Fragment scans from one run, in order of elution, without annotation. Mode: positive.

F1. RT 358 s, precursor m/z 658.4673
ions = {99.9596: 49, 119.0850: 47, 123.0371: 44, 128.9497: 34, 164.9305: 37, 196.7900: 40, 227.1774: 38, 232.2751: 55, 234.8818: 43, 238.2358: 33, 243.2880: 34, 244.2624: 1000, 245.1893: 32, 245.2661: 165, 264.2730: 35, 277.0921: 35, 279.9584: 32, 290.9775: 40, 336.8743: 32, 357.7474: 38, 368.3638: 34, 401.1645: 40, 408.2707: 45, 416.2014: 43, 418.7684: 33, 420.9108: 42, 433.9837: 35, 437.1866: 120, 438.1922: 69, 439.1899: 38, 450.7611: 52, 480.2477: 38, 552.1544: 35, 555.0682: 42, 589.1314: 34, 593.2542: 47}

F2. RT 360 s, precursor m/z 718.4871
ions = {130.0559: 68, 162.0254: 74, 184.0690: 56, 231.2008: 56, 248.2710: 65, 256.2610: 116, 263.2266: 74, 264.2629: 72, 284.6912: 51, 292.1756: 61, 296.1920: 58, 296.8492: 72, 304.2845: 1000, 305.1989: 61, 305.2879: 172, 306.2893: 195, 334.0671: 67, 376.2650: 66, 437.1913: 174, 438.8256: 58, 439.2186: 68, 459.1646: 73, 462.9849: 94, 472.7926: 67, 508.8460: 51, 518.1523: 66, 523.0735: 59, 529.1284: 52, 536.0740: 64, 569.0694: 64, 570.9963: 53, 575.4905: 168, 577.5130: 78, 578.5294: 62, 613.1727: 65, 651.1096: 53}

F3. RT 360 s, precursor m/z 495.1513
ions = {98.9742: 109, 122.0952: 147, 123.1099: 104, 137.0948: 141, 164.0789: 98, 184.0770: 116, 197.1135: 73, 206.9998: 63, 228.1461: 86, 244.1227: 75, 258.0565: 91, 259.0602: 88, 265.9200: 98, 266.1437: 75, 289.1763: 82, 299.3581: 141, 324.2111: 86, 324.2899: 84, 336.8779: 88, 364.9760: 118, 383.1870: 120, 405.2997: 63, 437.1948: 1000, 437.2544: 152, 438.1980: 397, 439.2005: 141, 440.7640: 91, 441.9668: 59, 451.1409: 107, 469.4488: 70, 490.4028: 104}

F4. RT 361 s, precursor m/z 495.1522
ions = {123.1098: 104, 142.9991: 74, 145.9884: 75, 154.9783: 116, 162.0481: 56, 184.0797: 130, 191.0433: 67, 214.8259: 72, 253.0800: 89, 264.2661: 104, 265.1005: 121, 269.0768: 74, 275.0508: 46, 277.0787: 81, 280.9370: 96, 289.0715: 95, 292.1620: 105, 295.0982: 63, 296.1304: 96, 308.9889: 61, 314.2031: 53, 320.3855: 44, 337.0968: 70, 360.8293: 109, 367.2581: 102, 379.1973: 79, 411.1716: 95, 436.1977: 116, 436.2766: 81, 437.1937: 1000, 438.1959: 419, 438.2375: 74, 439.2051: 88, 441.8957: 65, 447.1555: 61, 454.2029: 56}

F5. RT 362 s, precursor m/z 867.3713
ions = {437.1936: 55, 453.1670: 1000, 454.1704: 387, 455.1667: 160, 456.1684: 45}

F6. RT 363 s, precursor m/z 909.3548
ions = {110.0710: 77, 225.0997: 66, 251.9776: 59, 264.8060: 78, 322.9560: 63, 355.0303: 69, 377.2489: 76, 410.9984: 59, 417.0655: 60, 421.1921: 64, 434.8619: 85, 435.2849: 63, 437.1940: 1000, 437.2903: 85, 438.1978: 602, 440.9185: 62, 441.8080: 71, 448.9438: 63, 453.1797: 73, 466.7092: 77, 490.1395: 81, 491.1398: 134, 493.2020: 69, 493.2772: 69, 495.1081: 84, 495.1476: 139, 496.1572: 116, 497.1515: 63, 497.3384: 70, 499.1678: 146, 500.1885: 67, 510.1607: 77, 729.4204: 70, 729.5975: 63, 814.3732: 69, 867.3751: 81}

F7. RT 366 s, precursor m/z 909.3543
ions = {286.8888: 32, 292.1049: 32, 366.0323: 34, 395.7004: 49, 398.7471: 32, 399.0210: 31, 406.2766: 45, 435.0857: 36, 437.1936: 1000, 438.1954: 408, 439.2015: 61, 453.1719: 32, 489.1389: 34, 489.1651: 32, 490.1404: 43, 491.1307: 46, 493.1305: 85, 495.1555: 176, 496.1538: 76, 497.1492: 99, 498.1454: 38, 499.1664: 423, 500.1653: 31, 509.1418: 46, 565.0551: 34, 595.0029: 32, 867.3454: 31}

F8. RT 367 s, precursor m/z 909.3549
ions = {79.1086: 48, 115.0757: 60, 133.1413: 44, 218.9302: 51, 229.0177: 46, 251.0571: 54, 289.0750: 48, 326.3264: 55, 327.8292: 45, 337.2794: 51, 374.2204: 70, 397.2127: 51, 435.1274: 47, 437.1939: 1000, 437.2993: 47, 437.4568: 50, 438.1970: 392, 439.1928: 91, 441.1607: 45, 453.1511: 54, 454.1692: 44, 471.1653: 117, 486.7517: 47, 489.1360: 65, 490.1257: 58, 491.1287: 133, 495.1494: 218, 496.1574: 145, 497.1497: 153, 497.3031: 64, 498.1458: 65, 499.1672: 526, 499.3710: 70, 500.1651: 87, 517.1860: 50, 629.5341: 48}

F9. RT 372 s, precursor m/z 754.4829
ions = {172.9552: 68, 184.0720: 86, 194.9344: 62, 204.0815: 89, 205.0853: 103, 226.1717: 79, 289.0276: 63, 319.3226: 95, 322.0493: 56, 336.1996: 60, 336.2277: 64, 337.1042: 95, 384.7257: 97, 385.1859: 59, 394.8312: 71, 420.2992: 70, 432.1387: 71, 437.1929: 1000, 438.1991: 412, 438.2886: 62, 439.0089: 63, 439.2014: 99, 453.1631: 73, 454.1649: 67, 463.1860: 85, 464.7617: 59, 474.1985: 85, 499.1666: 62, 512.1113: 58, 522.9008: 63, 550.2175: 70, 580.2296: 60, 609.0058: 78, 623.1464: 60, 673.0858: 58, 715.2788: 73}

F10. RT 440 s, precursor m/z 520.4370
ions = {81.0761: 68, 85.0948: 75, 104.1099: 94, 104.8760: 86, 109.1012: 87, 112.1180: 60, 125.0006: 93, 149.0231: 98, 181.0767: 64, 184.0718: 512, 190.0883: 54, 202.1041: 72, 203.0462: 65, 204.2320: 69, 227.9539: 52, 240.0986: 86, 241.1007: 73, 242.2827: 1000, 243.2868: 220, 253.1496: 46, 264.9677: 86, 301.1457: 84, 320.2822: 61, 327.2785: 88, 334.7940: 56, 335.1688: 48, 341.1454: 63, 341.3049: 73, 367.3189: 63, 380.2353: 61, 408.9616: 67, 424.2982: 57, 425.4127: 53, 427.0583: 84, 455.1947: 50, 478.2847: 42}

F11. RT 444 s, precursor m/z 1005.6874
ions = {104.1077: 84, 184.0795: 62, 249.0325: 55, 289.7341: 62, 341.3065: 58, 376.2570: 94, 389.9599: 73, 417.2073: 63, 417.7678: 80, 442.2339: 103, 460.4899: 69, 482.0305: 81, 482.3273: 67, 487.2752: 66, 504.3059: 69, 506.3525: 117, 507.3983: 77, 519.8048: 62, 523.3823: 66, 524.3705: 1000, 524.4561: 83, 525.3722: 547, 525.4580: 85, 526.2830: 77, 526.3846: 124, 543.4999: 58, 546.3502: 210, 546.4133: 61, 568.3389: 92, 650.3159: 58, 666.6386: 69, 674.4318: 83, 678.0451: 74, 736.1677: 55, 740.5266: 54, 746.5433: 67}

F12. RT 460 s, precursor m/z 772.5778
ions = {98.9426: 87, 157.1207: 104, 159.8717: 114, 184.0719: 1000, 184.1012: 109, 185.0840: 88, 217.0898: 84, 253.2666: 82, 258.8171: 106, 260.8582: 123, 264.2689: 332, 265.2686: 76, 266.2697: 114, 282.2770: 88, 301.1872: 96, 314.2771: 103, 339.2865: 76, 340.2905: 82, 341.3058: 90, 366.1846: 90, 439.3087: 76, 500.2329: 77, 562.5536: 133, 574.5543: 139, 575.5543: 118, 592.5598: 74, 593.5633: 112, 629.5759: 112, 630.6118: 74, 631.5639: 125, 633.5739: 130, 633.6381: 107, 634.6315: 71, 653.9510: 93, 681.3521: 81, 755.6253: 84}

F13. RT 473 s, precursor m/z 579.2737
ions = {93.0190: 129, 100.1107: 131, 104.1039: 120, 111.1184: 113, 119.0796: 138, 120.0871: 152, 140.0668: 99, 155.0155: 138, 172.1849: 149, 184.0825: 143, 196.0239: 156, 198.0553: 117, 226.0876: 122, 242.0464: 152, 242.2845: 106, 255.9630: 113, 264.2700: 182, 284.1382: 101, 292.1011: 97, 330.2488: 108, 333.0943: 103, 335.1800: 188, 341.3110: 99, 377.6546: 97, 379.6777: 117, 408.4114: 106, 439.4047: 106, 442.0799: 94, 446.1980: 124, 524.4067: 115, 549.2437: 97, 559.3102: 97, 561.2535: 198, 562.2704: 136, 576.4026: 156, 579.2793: 1000}

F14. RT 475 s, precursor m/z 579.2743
ions = {85.0967: 81, 109.0037: 60, 111.1037: 88, 114.8562: 86, 119.0831: 133, 160.0226: 75, 162.0533: 109, 181.0982: 83, 184.0718: 81, 204.9628: 70, 239.1571: 85, 252.2807: 69, 264.2726: 70, 281.1837: 76, 285.0938: 83, 308.0846: 85, 321.2044: 79, 325.2177: 75, 343.2215: 69, 355.1465: 106, 365.0254: 63, 370.2050: 61, 387.1234: 92, 423.2426: 67, 438.2470: 75, 440.4083: 89, 445.1936: 86, 490.2973: 73, 501.3808: 61, 519.0668: 97, 561.2675: 156, 562.2870: 81, 569.4916: 64, 576.4177: 128, 577.5225: 61, 579.2719: 1000}

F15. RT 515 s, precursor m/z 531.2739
ions = {92.9230: 100, 111.0449: 114, 119.0843: 1000, 120.1044: 138, 132.8660: 128, 133.0664: 106, 135.0771: 79, 144.0874: 94, 147.0807: 126, 157.1037: 96, 167.0817: 100, 175.0369: 141, 189.1657: 86, 191.1009: 106, 196.0153: 65, 223.1117: 96, 231.1250: 126, 234.1053: 96, 237.1475: 138, 250.2166: 71, 260.1105: 100, 261.1164: 128, 263.1276: 208, 264.1463: 98, 264.1689: 120, 269.1321: 100, 290.1775: 106, 307.1220: 71, 315.0315: 114, 323.2988: 79, 332.2707: 106, 370.3347: 81, 371.3529: 75, 379.2744: 73, 489.2893: 112, 489.4652: 88}

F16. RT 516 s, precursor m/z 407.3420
ions = {86.0935: 29, 95.0720: 32, 98.0666: 29, 105.0715: 25, 119.0264: 25, 124.9984: 22, 149.0790: 27, 149.1324: 21, 169.0740: 27, 175.0555: 21, 182.0836: 161, 183.0856: 46, 183.1047: 34, 184.0710: 88, 184.1052: 34, 185.0790: 25, 187.1509: 23, 195.0897: 61, 195.1120: 19, 200.9359: 22, 215.0707: 28, 252.1544: 20, 264.2682: 102, 265.2712: 28, 265.9265: 21, 275.2718: 23, 292.0805: 27, 295.3169: 22, 313.2068: 23, 334.2743: 30, 371.7249: 21, 390.3018: 23, 404.3890: 29, 405.3878: 23, 405.6801: 32, 407.3411: 1000}

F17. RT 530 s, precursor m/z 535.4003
ions = {81.0671: 74, 99.0414: 75, 119.0853: 60, 124.0113: 65, 124.0733: 93, 133.0896: 89, 141.1556: 79, 142.0258: 57, 142.9634: 79, 145.1034: 66, 152.0571: 66, 154.0985: 66, 155.0030: 65, 175.1211: 68, 185.1356: 60, 198.2369: 70, 216.0720: 69, 232.1962: 67, 256.2744: 79, 263.2393: 59, 264.2679: 67, 264.9320: 59, 267.1776: 78, 281.2991: 77, 299.3107: 77, 323.3310: 65, 324.3398: 91, 333.2753: 58, 356.0721: 61, 366.3766: 120, 397.1252: 59, 397.2269: 58, 397.3675: 1000, 398.3684: 136, 477.3317: 85, 520.3822: 71}

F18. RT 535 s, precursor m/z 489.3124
ions = {92.0418: 106, 111.1183: 107, 122.0688: 64, 133.0885: 97, 140.0643: 81, 149.1299: 49, 152.1062: 87, 164.9279: 94, 175.1213: 54, 192.0586: 52, 195.0815: 92, 201.0460: 103, 207.9991: 89, 252.1796: 54, 265.2475: 74, 298.2860: 49, 301.2252: 78, 307.1119: 64, 363.1705: 49, 363.2274: 101, 364.1637: 41, 366.2759: 81, 367.1515: 86, 369.3448: 98, 385.7361: 43, 388.3329: 63, 401.2798: 58, 423.3039: 52, 429.0079: 74, 447.1766: 43, 448.4301: 95, 478.8328: 51, 486.3481: 74, 487.2165: 52, 489.3119: 1000}

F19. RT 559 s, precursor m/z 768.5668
ions = {93.0707: 46, 99.1147: 45, 104.1059: 58, 120.9652: 61, 120.9950: 48, 123.1209: 53, 146.9803: 227, 164.0104: 88, 184.0724: 1000, 204.0888: 52, 228.7891: 46, 264.2728: 78, 282.2748: 51, 310.3042: 73, 313.2690: 59, 341.3048: 58, 369.3602: 47, 449.4495: 46, 462.2538: 45, 579.5263: 64, 592.5620: 76, 599.4872: 64, 605.5474: 57, 623.4965: 62, 624.5042: 128, 625.5136: 86, 627.5339: 179, 628.5411: 87, 629.5646: 100, 631.5658: 76, 698.4778: 50, 710.4700: 48, 711.5181: 62, 723.4935: 55, 757.2330: 50, 768.5565: 90}

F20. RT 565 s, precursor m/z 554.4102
ions = {87.0405: 86, 99.0771: 64, 115.0736: 65, 117.0846: 70, 140.0690: 73, 198.0524: 72, 231.0406: 69, 233.1029: 74, 247.2385: 104, 251.2650: 69, 252.2660: 70, 253.2730: 108, 264.2672: 1000, 265.2696: 219, 271.2815: 65, 278.2862: 162, 282.2818: 186, 291.2013: 66, 295.1051: 67, 320.3393: 65, 327.2067: 70, 347.3935: 84, 383.3466: 66, 406.9301: 71, 411.3836: 694, 412.3864: 171, 413.3854: 69, 511.0681: 64, 516.5132: 71, 534.5237: 214, 535.5303: 152, 536.5201: 66, 551.3698: 67, 551.6320: 83, 552.3827: 84, 552.4144: 109}

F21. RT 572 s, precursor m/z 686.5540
ions = {113.0589: 547, 113.0934: 518, 133.0833: 921, 135.1213: 403, 141.0897: 439, 149.1291: 468, 155.1072: 425, 163.1103: 403, 166.0917: 432, 178.2180: 396, 184.0790: 834, 185.9780: 432, 191.1397: 770, 207.1054: 547, 221.1360: 425, 227.1305: 525, 240.1574: 396, 259.1916: 396, 260.2135: 396, 262.2312: 453, 265.2513: 396, 270.1790: 439, 293.7274: 439, 319.2209: 446, 337.2740: 417, 339.2858: 1000, 340.2966: 604, 351.2523: 640, 369.2611: 475, 409.1993: 461, 426.3362: 475, 441.2069: 554, 493.3869: 827, 533.4158: 676, 669.5685: 403, 684.4522: 432}

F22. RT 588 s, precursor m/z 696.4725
ions = {87.0423: 1000, 107.0780: 107, 117.0912: 257, 145.0851: 199, 160.1106: 159, 175.1303: 291, 184.0736: 203, 185.0763: 132, 200.1209: 396, 202.0448: 116, 203.1301: 524, 204.1384: 107, 218.1515: 136, 233.1776: 114, 256.1951: 130, 258.1620: 121, 261.1725: 293, 262.1775: 107, 263.1654: 109, 292.2199: 139, 292.8727: 148, 311.3100: 188, 316.2079: 118, 319.2164: 179, 325.2715: 121, 337.2716: 192, 343.1900: 107, 403.2694: 107, 418.2600: 107, 435.2925: 192, 475.2875: 119, 511.3514: 112, 552.5242: 114, 623.0372: 114, 693.4836: 114, 694.6326: 215}

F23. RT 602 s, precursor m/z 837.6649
ions = {54.9716: 159, 70.9329: 141, 125.0004: 174, 133.0839: 169, 146.9820: 279, 149.0595: 167, 165.0505: 201, 184.0726: 1000, 185.0774: 180, 207.9991: 130, 264.2668: 188, 268.0032: 167, 283.9962: 133, 377.2488: 154, 396.2583: 133, 396.3731: 180, 467.3063: 133, 506.0071: 133, 541.3105: 148, 561.5640: 146, 574.2642: 146, 585.4075: 151, 599.5114: 138, 603.5433: 138, 605.5766: 169, 657.5092: 135, 671.6269: 148, 722.5539: 130, 777.6129: 133, 778.6058: 344, 780.5566: 216, 781.5479: 279, 782.5809: 130, 834.6703: 159, 835.5884: 201, 837.6631: 797}

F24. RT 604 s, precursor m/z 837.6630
ions = {52.8985: 113, 87.0256: 122, 146.9849: 103, 175.1316: 126, 184.0723: 1000, 185.0745: 124, 186.0751: 134, 186.1214: 155, 200.1447: 115, 239.2368: 105, 244.0883: 113, 248.2395: 99, 265.9943: 116, 277.2241: 111, 281.9739: 111, 283.0164: 103, 291.1671: 126, 316.2039: 115, 361.2672: 99, 370.9546: 109, 394.2819: 99, 401.1464: 105, 523.4686: 109, 566.1989: 122, 652.5408: 105, 710.4959: 118, 721.5063: 132, 780.5683: 235, 781.5367: 191, 782.5607: 109, 797.5386: 107, 819.1501: 103, 833.7183: 162, 835.5945: 141, 835.6619: 109, 837.6636: 336}

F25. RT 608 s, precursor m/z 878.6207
ions = {73.8880: 164, 145.0556: 201, 163.0163: 181, 237.2243: 178, 264.2692: 555, 265.2682: 309, 282.2753: 170, 283.9981: 396, 295.8775: 170, 305.9792: 640, 306.0191: 161, 309.0030: 184, 322.0123: 167, 475.3508: 198, 506.4939: 263, 507.2332: 178, 507.5082: 281, 518.4974: 929, 519.4952: 536, 536.5035: 1000, 536.5596: 178, 537.5098: 776, 537.5710: 170, 547.2189: 159, 578.2824: 263, 603.5297: 391, 698.5688: 527, 698.6060: 252, 699.5704: 187, 725.5696: 198, 783.5391: 159, 808.6183: 170, 809.6635: 181, 861.6209: 297, 874.6089: 181, 875.6791: 178}

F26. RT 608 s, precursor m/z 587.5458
ions = {94.0687: 110, 127.0919: 123, 132.0997: 102, 153.0861: 121, 190.8978: 106, 195.0010: 104, 235.1439: 119, 242.2783: 119, 244.1476: 117, 255.1684: 110, 263.1461: 181, 269.1422: 106, 280.8572: 134, 301.1252: 102, 303.1570: 140, 313.2759: 99, 314.2808: 153, 341.3106: 121, 342.3031: 97, 348.3427: 127, 363.1707: 117, 386.9788: 117, 397.2919: 102, 397.3752: 175, 425.4005: 222, 426.4078: 104, 461.3227: 119, 488.3142: 125, 519.3659: 119, 527.4336: 173, 528.3379: 130, 545.3552: 361, 545.4208: 97, 547.3719: 106, 549.3787: 114, 587.5512: 1000}

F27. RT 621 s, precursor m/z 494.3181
ions = {90.9769: 112, 105.0675: 104, 133.1780: 85, 147.1171: 95, 159.0785: 133, 161.1259: 121, 177.0072: 112, 207.0599: 110, 226.7641: 95, 253.0425: 1000, 254.0436: 186, 271.0522: 154, 278.2846: 93, 296.3324: 91, 309.1069: 440, 310.1068: 85, 311.3101: 91, 343.1974: 101, 365.1696: 469, 366.1708: 237, 380.1929: 89, 383.7906: 152, 397.3514: 116, 405.3187: 108, 406.3330: 101, 408.7850: 87, 415.8122: 137, 421.2346: 99, 421.3065: 131, 422.2321: 108, 433.3214: 108, 441.2276: 97, 451.2466: 93, 451.3408: 93, 477.2987: 106, 492.4550: 99}

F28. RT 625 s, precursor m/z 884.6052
ions = {165.1271: 44, 184.0716: 32, 207.9906: 37, 264.2693: 40, 283.0270: 30, 283.2642: 30, 303.9915: 36, 305.9824: 55, 306.9830: 45, 332.2493: 32, 381.3099: 42, 536.5574: 33, 552.5046: 34, 579.6359: 36, 589.4835: 30, 590.5312: 34, 603.5253: 42, 607.4614: 32, 615.5032: 30, 679.4647: 33, 684.4898: 34, 702.3760: 36, 739.5539: 33, 752.8740: 33, 759.5375: 38, 799.3368: 30, 801.6371: 33, 812.4626: 32, 813.6019: 36, 818.7585: 30, 844.6122: 33, 862.6628: 30, 880.7686: 33, 881.5003: 32, 882.5688: 33, 884.6086: 1000}

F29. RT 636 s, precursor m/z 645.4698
ions = {87.0406: 84, 101.0978: 85, 103.0338: 69, 109.1014: 73, 111.1129: 85, 117.0935: 110, 151.1079: 150, 156.1116: 89, 167.0925: 80, 179.1429: 73, 189.1087: 98, 195.1651: 78, 213.1136: 84, 239.1483: 93, 264.2688: 101, 277.2145: 183, 280.1862: 80, 285.0541: 70, 293.2118: 88, 296.7334: 80, 313.2772: 253, 314.2813: 131, 317.2095: 96, 333.2086: 143, 335.2239: 80, 337.2920: 84, 391.2540: 76, 417.3343: 72, 467.3733: 126, 501.3639: 90, 507.4131: 76, 539.4863: 97, 600.6082: 77, 630.4183: 76, 642.5322: 121, 645.4689: 1000}

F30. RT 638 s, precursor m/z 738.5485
ions = {83.8780: 34, 98.9902: 35, 104.1040: 34, 117.0912: 35, 120.9711: 32, 133.0818: 32, 149.1325: 31, 164.0104: 32, 179.0843: 34, 184.0475: 32, 184.0729: 303, 185.0778: 67, 186.0784: 46, 239.2465: 30, 286.2331: 33, 361.3171: 35, 377.4463: 32, 409.9759: 36, 417.2690: 30, 424.1760: 30, 467.3757: 31, 494.9348: 33, 546.4384: 37, 548.0148: 30, 563.4269: 37, 575.5195: 64, 599.4984: 114, 615.4966: 33, 617.5325: 33, 643.8499: 35, 667.5385: 32, 673.4993: 59, 734.5503: 32, 735.4601: 30, 736.6346: 35, 738.5521: 1000}

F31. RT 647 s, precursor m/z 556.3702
ions = {85.0617: 738, 87.0441: 505, 98.0685: 456, 98.1059: 534, 145.0913: 417, 156.1509: 573, 166.0503: 670, 171.1194: 427, 175.1526: 553, 176.0693: 641, 181.1621: 660, 201.1498: 689, 209.1587: 573, 252.2740: 1000, 253.1082: 456, 270.2680: 476, 280.3007: 437, 282.2744: 485, 283.1668: 456, 284.2875: 952, 285.2982: 447, 287.2793: 398, 300.2527: 388, 300.2837: 398, 311.3026: 631, 335.1576: 573, 356.1994: 408, 413.2981: 447, 419.2194: 622, 497.2314: 563, 518.3689: 408, 536.5619: 534, 543.9400: 583, 544.3573: 476, 547.0878: 417, 554.5149: 408}

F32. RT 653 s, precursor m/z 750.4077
ions = {95.0876: 30, 104.0512: 38, 117.0697: 31, 117.0912: 34, 120.9667: 37, 141.0968: 32, 180.1152: 30, 184.0705: 136, 185.0687: 34, 185.9834: 31, 200.1281: 36, 223.1506: 37, 227.2014: 31, 264.2695: 31, 330.2813: 31, 401.3080: 32, 549.3882: 31, 576.6251: 31, 605.5618: 44, 619.5097: 31, 709.3793: 1000, 709.5347: 33, 710.3846: 472, 711.3798: 556, 712.3859: 201, 713.3847: 61, 747.5822: 31, 750.4109: 51}

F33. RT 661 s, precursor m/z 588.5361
ions = {95.0837: 197, 98.0982: 139, 106.9855: 129, 111.0409: 116, 119.9543: 121, 121.0432: 121, 162.0533: 144, 196.0041: 109, 214.0110: 144, 217.1896: 111, 227.1984: 106, 235.0921: 167, 264.2615: 154, 273.1290: 119, 300.2567: 159, 311.0892: 124, 328.2938: 127, 331.2285: 106, 336.3164: 124, 385.2914: 127, 397.3079: 111, 416.4895: 165, 421.3556: 129, 447.3030: 121, 450.9090: 147, 474.1125: 127, 508.3308: 124, 514.5571: 137, 545.3373: 175, 545.3678: 129, 546.3576: 149, 550.4976: 114, 586.3317: 132, 586.4953: 139, 586.5537: 152, 588.5383: 1000}

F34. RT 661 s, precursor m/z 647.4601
ions = {67.0497: 132, 114.1351: 132, 133.1001: 168, 147.1137: 187, 161.1335: 209, 189.1670: 198, 225.0969: 165, 227.1804: 137, 252.2678: 154, 264.2680: 931, 265.2678: 225, 279.2239: 137, 282.2789: 157, 291.1099: 159, 291.2659: 148, 306.1444: 132, 313.7666: 135, 327.2681: 151, 337.2832: 137, 347.1751: 349, 347.2270: 132, 366.2686: 159, 369.2419: 151, 372.2504: 170, 385.2563: 162, 391.2963: 140, 404.2801: 195, 461.3783: 135, 495.5405: 190, 588.5299: 256, 593.5594: 151, 612.6219: 176, 645.3433: 137, 645.4842: 179, 645.5831: 220, 647.4600: 1000}

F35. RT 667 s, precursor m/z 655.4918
ions = {95.0865: 124, 116.0566: 113, 119.0806: 142, 138.1091: 144, 145.0987: 151, 159.1136: 104, 163.1458: 138, 177.1712: 127, 207.1772: 129, 243.2260: 164, 261.2130: 122, 262.2214: 104, 264.2658: 213, 265.2689: 131, 269.2429: 120, 271.2366: 140, 283.2809: 149, 294.2521: 118, 297.2776: 118, 320.2196: 118, 337.2870: 111, 353.2722: 120, 381.2751: 122, 399.3509: 129, 446.3700: 135, 485.3361: 102, 522.8872: 127, 533.3391: 122, 567.3400: 100, 588.5320: 320, 590.5401: 118, 591.5994: 124, 599.5082: 113, 652.4982: 107, 652.5439: 104, 655.4850: 1000}

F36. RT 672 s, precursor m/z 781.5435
ions = {86.0946: 161, 101.0698: 1000, 102.0655: 133, 115.0780: 137, 137.0996: 169, 146.9813: 617, 164.9977: 150, 175.1267: 127, 177.1079: 118, 184.0727: 528, 184.1004: 140, 185.9917: 118, 187.0586: 131, 199.1648: 116, 203.1259: 120, 204.1215: 127, 239.2434: 123, 254.2898: 137, 261.1733: 224, 286.9903: 144, 302.2061: 116, 318.2510: 133, 504.3100: 133, 575.5010: 125, 577.5289: 123, 597.2996: 116, 597.4876: 364, 599.4956: 250, 603.4220: 129, 641.5742: 140, 721.4886: 307, 721.5604: 137, 722.4771: 161, 723.4878: 156, 724.4990: 199, 779.5462: 150}

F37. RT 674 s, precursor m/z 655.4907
ions = {121.1000: 114, 123.1144: 137, 124.0823: 114, 174.1546: 130, 209.1045: 116, 222.2162: 149, 223.1150: 104, 225.1625: 107, 233.0727: 133, 249.1239: 116, 259.0924: 159, 262.1635: 137, 263.2461: 121, 264.2715: 204, 270.2424: 140, 281.2438: 109, 300.3083: 133, 317.2091: 228, 336.2545: 107, 339.2851: 178, 342.2848: 114, 372.2197: 130, 374.2743: 166, 375.2465: 130, 543.1299: 154, 551.5848: 114, 552.4769: 133, 560.3638: 111, 588.5383: 517, 589.5251: 126, 589.5642: 111, 605.6113: 128, 607.5451: 109, 617.5081: 128, 653.6872: 107, 655.4907: 1000}

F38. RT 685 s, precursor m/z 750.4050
ions = {87.0441: 82, 117.0888: 86, 120.9642: 72, 135.1141: 87, 146.0002: 67, 164.0201: 76, 185.0868: 91, 192.1823: 96, 203.1310: 72, 203.1877: 93, 229.1527: 79, 233.1741: 68, 293.2568: 86, 296.0582: 97, 320.1561: 107, 339.3008: 79, 341.1744: 71, 389.2848: 78, 453.3598: 65, 473.2676: 74, 494.3809: 67, 512.4164: 77, 577.5995: 71, 605.5432: 183, 606.5497: 86, 695.4907: 79, 708.7006: 65, 709.3815: 1000, 710.3821: 436, 711.3809: 380, 712.3779: 188, 747.6257: 73, 747.8253: 67, 748.4832: 121, 748.6019: 69, 750.4045: 68}

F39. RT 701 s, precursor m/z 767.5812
ions = {85.1003: 299, 101.0696: 255, 119.0891: 250, 120.9664: 268, 121.0670: 272, 133.0838: 246, 148.9356: 246, 156.1111: 232, 164.0057: 531, 173.1092: 250, 174.1204: 255, 195.1062: 304, 214.2550: 322, 216.1271: 312, 246.8227: 232, 249.2678: 246, 313.2733: 223, 339.2898: 241, 342.2953: 388, 378.2607: 237, 467.3682: 647, 494.3958: 250, 495.3893: 281, 563.5059: 286, 579.5292: 250, 604.5296: 388, 625.5190: 455, 627.5374: 362, 628.5333: 495, 629.5401: 308, 631.4897: 304, 633.4880: 237, 642.9659: 272, 703.0444: 259, 709.5106: 228, 767.5894: 1000}

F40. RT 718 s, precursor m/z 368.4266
ions = {86.0919: 50, 101.0859: 109, 105.0657: 103, 109.0662: 122, 130.1560: 90, 134.0630: 126, 136.1216: 86, 147.0113: 96, 147.1202: 94, 166.1176: 86, 173.1438: 115, 176.1571: 107, 191.0713: 78, 201.1365: 82, 211.8012: 132, 212.9919: 105, 213.8166: 80, 215.1150: 84, 218.0874: 105, 232.0576: 109, 240.2256: 80, 257.2212: 44, 269.2374: 107, 271.1652: 59, 298.1288: 84, 301.9923: 61, 307.2276: 76, 308.1412: 88, 311.1880: 94, 324.3281: 140, 325.3260: 71, 335.7013: 120, 339.1153: 71, 366.0638: 67, 366.3872: 78, 368.4272: 1000}

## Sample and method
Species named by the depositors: Homo sapiens
Acquired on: maXis
Preparation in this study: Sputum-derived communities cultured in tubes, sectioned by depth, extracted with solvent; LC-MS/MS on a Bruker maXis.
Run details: material: sputum culture section; treatment: tobramycin
Dataset: 3D WinCF Tubes
MassIVE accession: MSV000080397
